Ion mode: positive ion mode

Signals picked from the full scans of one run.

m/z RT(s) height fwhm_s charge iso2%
115.967 5 1.2e1 6 - -
139.026 5 1.1e1 5 - -
130.967 9 4.7e1 15 - -
143.965 10 1.7e1 7 - -
112.958 11 1.2e1 4 - -
186.961 11 2.9e1 6 - -
145.931 12 2.7e1 18 - -
142.960 15 1.3e1 15 - -
111.024 16 1.1e1 5 - -
139.967 16 1.1e1 5 - -
258.888 16 1.1e1 6 - -
135.944 17 1.2e1 4 - -
114.969 19 1.2e1 6 - -
135.948 20 1.2e1 4 - -
112.959 21 1.6e1 5 - -
186.956 21 2.8e1 3 - -
258.888 27 1.4e1 7 - -
130.968 27 4.9e1 15 - -
142.962 29 1.2e1 12 - -
135.947 30 1.0e1 5 - -
143.960 32 2.5e1 13 - -
128.951 34 3.7e1 17 1 -
135.944 34 1.5e1 4 - -
128.954 35 3.5e1 11 - -
139.027 35 1.4e1 5 - -
117.936 36 3.1e1 18 - -
139.962 37 1.1e1 3 - -
118.943 38 1.9e1 11 - -
186.957 38 2.0e1 4 - -
130.967 39 3.7e1 4 - -
142.964 39 1.3e1 6 - -
117.933 40 1.7e1 3 - -
133.000 42 3.4e1 4 - -
146.165 42 3.2e1 6 - -
100.025 42 4.9e1 4 - -
296.941 42 4.4e1 4 - -
301.896 42 4.3e1 4 - -
123.041 42 3.5e1 5 - -
529.863 42 3.3e1 4 - -
367.870 42 2.4e1 4 - -
216.917 42 2.2e1 4 - -
703.791 43 4.6e1 3 - -
475.776 43 4.2e1 2 - -
105.003 43 3.8e1 4 - -
610.886 43 3.7e1 3 - -
483.860 43 3.3e1 3 - -
451.898 43 3.0e1 3 - -
368.868 43 2.8e1 3 - -
222.907 43 2.8e1 4 - -
713.770 43 2.6e1 3 - -
149.955 43 2.6e1 4 - -
302.901 43 2.4e1 3 - -
152.037 43 2.4e1 4 - -
524.903 43 5.7e1 3 - -
412.923 43 5.3e1 4 - -
612.886 43 4.5e1 3 - -
450.894 43 4.3e1 4 - -
528.879 43 4.2e1 3 - -
443.878 43 3.8e1 3 - -
232.925 43 3.5e1 3 - -
646.830 43 3.3e1 4 - -
297.943 43 2.7e1 3 - -
704.786 43 2.7e1 3 - -
265.931 43 2.6e1 3 - -
569.848 43 2.1e1 3 - -
102.023 43 1.8e1 3 - -
101.026 43 1.7e1 2 - -
151.946 43 1.6e1 3 - -
118.945 43 1.2e1 2 - -
327.896 44 3.7e1 4 - -
130.018 44 2.7e1 4 - -
398.829 44 1.7e1 3 - -
156.016 44 1.6e1 2 - -
153.036 44 2.5e1 4 - -
599.817 44 2.3e1 4 - -
267.932 44 2.1e1 3 - -
501.872 44 1.5e1 4 - -
510.781 47 5.1e1 2 - -
758.575 49 4.7e1 3 - -
304.151 50 4.3e1 2 - -
298.990 51 4.7e1 5 - -
322.973 52 2.2e1 4 - -
118.086 53 4.5e1 3 - -
252.973 53 3.9e1 4 - -
203.052 53 2.6e1 5 - -
350.769 53 2.1e1 3 - -
249.035 54 5.4e1 4 - -
294.848 54 1.7e1 2 - -
351.067 55 2.8e1 3 - -
462.185 56 4.2e1 4 - -
631.151 56 3.6e1 3 - -
149.060 56 2.5e1 5 - -
696.215 56 5.6e1 2 2 -
112.051 56 4.8e1 2 - -
115.038 56 4.2e1 2 - -
152.059 56 4.1e1 3 - -
306.130 56 4.0e1 3 - -
264.024 57 5.1e1 5 - -
448.164 57 4.5e1 3 - -
1080.258 57 4.4e1 2 - -
